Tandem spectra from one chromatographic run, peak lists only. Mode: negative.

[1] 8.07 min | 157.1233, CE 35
above 33% of base peak at m/z 59.0135.

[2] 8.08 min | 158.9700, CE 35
above 33% of base peak at m/z 59.0135.
below 8% at m/z 61.0176.

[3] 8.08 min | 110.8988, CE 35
above 33% of base peak at m/z 58.2276; 65.9978; 93.6394; 61.8284; 68.9843; 98.8006.

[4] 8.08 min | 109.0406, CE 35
above 33% of base peak at m/z 53.5794; 71.7099; 58.2443; 78.5564; 73.0194; 98.4500; 71.1100; 64.1124.

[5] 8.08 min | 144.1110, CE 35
above 33% of base peak at m/z 61.9878.
8-33% at m/z 144.1107; 99.9253; 60.0166; 105.0623; 93.9128; 80.0124.

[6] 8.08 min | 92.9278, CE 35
above 33% of base peak at m/z 65.0141; 59.0134; 60.5123; 51.6678; 50.3241; 54.0324; 50.2930.

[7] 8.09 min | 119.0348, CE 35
above 33% of base peak at m/z 59.0135.

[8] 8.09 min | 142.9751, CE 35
above 33% of base peak at m/z 59.0135.

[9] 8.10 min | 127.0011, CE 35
above 33% of base peak at m/z 59.0135.
below 8% at m/z 97.0121; 86.8711; 58.0797.

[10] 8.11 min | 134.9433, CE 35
above 33% of base peak at m/z 99.9254; 59.0134; 94.1262; 91.0967.

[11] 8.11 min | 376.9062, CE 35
above 33% of base peak at m/z 59.0133; 141.0163.
8-33% at m/z 373.3279; 89.1214; 359.3746; 125.9923.

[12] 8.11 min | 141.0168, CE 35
above 33% of base peak at m/z 59.0135.

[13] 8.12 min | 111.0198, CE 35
above 33% of base peak at m/z 111.0196; 67.2156; 50.2778; 68.8324; 93.2103.

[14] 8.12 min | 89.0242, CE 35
above 33% of base peak at m/z 89.0238; 79.0913; 80.2473; 63.0931; 72.3752.
8-33% at m/z 83.7393.

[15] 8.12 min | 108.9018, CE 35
above 33% of base peak at m/z 67.0297; 87.3633; 106.1684; 74.1559; 86.4407; 63.5722.

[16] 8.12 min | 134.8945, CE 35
above 33% of base peak at m/z 134.8941; 99.9253; 59.0134.
8-33% at m/z 107.0359; 63.9187; 50.0433.

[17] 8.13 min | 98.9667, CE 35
above 33% of base peak at m/z 60.9928; 59.0133.
8-33% at m/z 55.0108; 78.0189; 78.0888; 67.9668; 86.8689.

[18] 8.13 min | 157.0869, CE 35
above 33% of base peak at m/z 59.0135.

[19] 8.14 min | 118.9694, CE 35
above 33% of base peak at m/z 59.0135.

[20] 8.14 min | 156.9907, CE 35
above 33% of base peak at m/z 59.0135.

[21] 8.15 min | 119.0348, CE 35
above 33% of base peak at m/z 59.0135.

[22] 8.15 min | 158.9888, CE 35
above 33% of base peak at m/z 59.0135.

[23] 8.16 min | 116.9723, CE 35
above 33% of base peak at m/z 59.0134; 99.9252; 73.0289.

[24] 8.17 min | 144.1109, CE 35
above 33% of base peak at m/z 61.9878; 99.9249; 144.1104.

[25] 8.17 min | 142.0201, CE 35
above 33% of base peak at m/z 59.0135.
8-33% at m/z 60.0169.

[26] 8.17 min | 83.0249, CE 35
above 33% of base peak at m/z 83.0246; 63.5166; 71.8423; 67.6969; 55.9257; 57.4598.

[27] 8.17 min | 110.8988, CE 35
above 33% of base peak at m/z 81.5053; 105.0388; 69.2913; 97.8721; 59.6700.

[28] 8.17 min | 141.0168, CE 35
above 33% of base peak at m/z 59.0135.

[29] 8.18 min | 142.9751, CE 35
above 33% of base peak at m/z 59.0135.
below 8% at m/z 80.9163.

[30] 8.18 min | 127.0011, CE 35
above 33% of base peak at m/z 59.0135.
below 8% at m/z 69.7501; 56.1820; 123.0736; 78.8096; 62.2730; 108.8791; 96.4361; 60.5140; 63.8537; 97.3015; 52.1707.

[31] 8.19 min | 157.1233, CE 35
above 33% of base peak at m/z 59.0135.

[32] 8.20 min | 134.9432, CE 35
above 33% of base peak at m/z 99.9252; 59.0134; 107.0358; 112.8560.
8-33% at m/z 92.0580; 71.0393.

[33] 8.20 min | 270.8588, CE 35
above 33% of base peak at m/z 173.5547; 59.0134; 132.9459; 229.9264; 60.7583; 221.3270; 63.1905; 76.3342; 66.4325; 66.1388; 107.3175; 76.3315; 126.5628; 119.3658.

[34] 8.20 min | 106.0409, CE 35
above 33% of base peak at m/z 59.0135.
8-33% at m/z 60.0167; 65.0140; 56.3566.
below 8% at m/z 56.2213; 60.8069; 103.8187; 78.7327.

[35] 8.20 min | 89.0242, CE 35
above 33% of base peak at m/z 89.0238; 81.6811; 65.6892; 58.8270; 83.5267; 77.2568; 83.5877; 56.8348; 56.3956; 55.2995; 52.2355; 69.3375; 55.2471; 57.3889.

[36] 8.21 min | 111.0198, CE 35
above 33% of base peak at m/z 111.0193; 83.1147; 57.9261; 67.0747; 65.9249; 50.9404.

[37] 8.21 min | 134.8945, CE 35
above 33% of base peak at m/z 134.8941; 59.0134.
8-33% at m/z 99.9252; 92.0247; 107.0359; 76.0487.

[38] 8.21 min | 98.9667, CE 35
above 33% of base peak at m/z 60.9926; 59.0134.
8-33% at m/z 66.2906; 78.2487; 63.5867; 58.5360; 63.0586.

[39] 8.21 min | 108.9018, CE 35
above 33% of base peak at m/z 67.0297; 51.0077; 105.9584; 61.0298.

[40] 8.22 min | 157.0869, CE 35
above 33% of base peak at m/z 59.0135.

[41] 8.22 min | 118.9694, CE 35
above 33% of base peak at m/z 59.0135.

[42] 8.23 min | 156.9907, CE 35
above 33% of base peak at m/z 59.0135.

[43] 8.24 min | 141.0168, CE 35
above 33% of base peak at m/z 59.0135.

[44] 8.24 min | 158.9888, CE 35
above 33% of base peak at m/z 59.0135.
below 8% at m/z 61.0176.

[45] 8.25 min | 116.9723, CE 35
above 33% of base peak at m/z 59.0136; 99.9251.
8-33% at m/z 73.0569; 71.0497.

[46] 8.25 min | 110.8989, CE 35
above 33% of base peak at m/z 73.2045; 97.7539; 58.9702; 79.3993; 56.1092; 77.7836.

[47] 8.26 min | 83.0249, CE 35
above 33% of base peak at m/z 83.0246; 62.0141; 56.8904; 56.3223.

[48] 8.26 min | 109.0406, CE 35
above 33% of base peak at m/z 67.0296; 59.9620; 81.0620; 63.0604; 67.9046; 69.0908; 89.1237.

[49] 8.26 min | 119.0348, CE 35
above 33% of base peak at m/z 59.0135.

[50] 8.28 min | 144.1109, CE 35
above 33% of base peak at m/z 61.9879; 99.9254.
8-33% at m/z 72.9613; 98.9811.

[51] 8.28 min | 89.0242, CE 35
above 33% of base peak at m/z 89.0239; 54.5696; 58.4508; 58.7830; 51.5080.

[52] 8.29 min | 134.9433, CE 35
above 33% of base peak at m/z 59.0134; 99.9253.
8-33% at m/z 71.0972.

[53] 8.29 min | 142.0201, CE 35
above 33% of base peak at m/z 59.0135.
8-33% at m/z 60.0169.

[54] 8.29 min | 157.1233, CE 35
above 33% of base peak at m/z 59.0135.

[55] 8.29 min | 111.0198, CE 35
above 33% of base peak at m/z 111.0195; 57.6109; 62.8274; 57.9183; 50.8628; 53.7387; 93.7662; 75.3043; 65.3022; 80.3848.

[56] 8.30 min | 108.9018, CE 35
above 33% of base peak at m/z 60.1537; 72.2819; 97.2187; 71.2880; 72.0299.

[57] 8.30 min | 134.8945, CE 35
above 33% of base peak at m/z 134.8942; 59.0134; 99.9252.
8-33% at m/z 125.1207; 92.0248; 53.0098.

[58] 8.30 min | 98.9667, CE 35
above 33% of base peak at m/z 60.9929; 59.0134.
8-33% at m/z 63.6778; 60.8441; 80.9767; 75.7301; 63.3564.

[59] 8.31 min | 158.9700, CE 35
above 33% of base peak at m/z 59.0135.
below 8% at m/z 61.0178.

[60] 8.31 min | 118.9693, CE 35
above 33% of base peak at m/z 59.0135.

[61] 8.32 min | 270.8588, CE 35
above 33% of base peak at m/z 59.0133; 222.9647; 78.0360; 120.9024; 226.1968; 50.9763.

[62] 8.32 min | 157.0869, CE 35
above 33% of base peak at m/z 59.0135.

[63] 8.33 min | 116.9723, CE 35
above 33% of base peak at m/z 99.9252; 59.0134; 73.0290.

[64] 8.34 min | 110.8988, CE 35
above 33% of base peak at m/z 57.0168; 65.5999; 102.5894.

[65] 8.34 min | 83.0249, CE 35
above 33% of base peak at m/z 83.0246; 62.5586; 63.5123; 60.9516; 63.7361; 67.3442; 69.5911.

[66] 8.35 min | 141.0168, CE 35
above 33% of base peak at m/z 59.0135.

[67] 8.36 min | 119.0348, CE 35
above 33% of base peak at m/z 59.0135.

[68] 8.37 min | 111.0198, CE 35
above 33% of base peak at m/z 111.0193; 91.8953; 54.9009; 92.1298; 76.0818.

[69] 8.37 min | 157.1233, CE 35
above 33% of base peak at m/z 59.0135.

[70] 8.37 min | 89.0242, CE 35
above 33% of base peak at m/z 89.0238; 69.5859; 82.2970; 78.1166.
8-33% at m/z 84.5312; 59.0134; 76.2349; 69.1470; 56.2034; 59.2998; 60.7682; 53.8488.

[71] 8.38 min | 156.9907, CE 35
above 33% of base peak at m/z 59.0135.

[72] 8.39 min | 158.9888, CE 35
above 33% of base peak at m/z 59.0135.
below 8% at m/z 61.0176.

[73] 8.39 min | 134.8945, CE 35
above 33% of base peak at m/z 134.8943; 99.9252; 59.0135.
8-33% at m/z 107.0357; 98.0805; 118.9064.

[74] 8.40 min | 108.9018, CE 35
above 33% of base peak at m/z 67.0296; 64.5209; 72.0582; 74.8654; 99.0585; 103.6011; 81.4869.

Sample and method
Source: Vibrio cholerae
Instrument: Thermo Fusion Orbitrap
Study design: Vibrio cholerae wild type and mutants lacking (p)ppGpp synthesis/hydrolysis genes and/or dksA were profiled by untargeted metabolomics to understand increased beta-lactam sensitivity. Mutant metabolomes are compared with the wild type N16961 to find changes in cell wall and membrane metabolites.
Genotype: wild type
Method: hilic neg
Strain: N16961 background
Material: bacterial cells
Title: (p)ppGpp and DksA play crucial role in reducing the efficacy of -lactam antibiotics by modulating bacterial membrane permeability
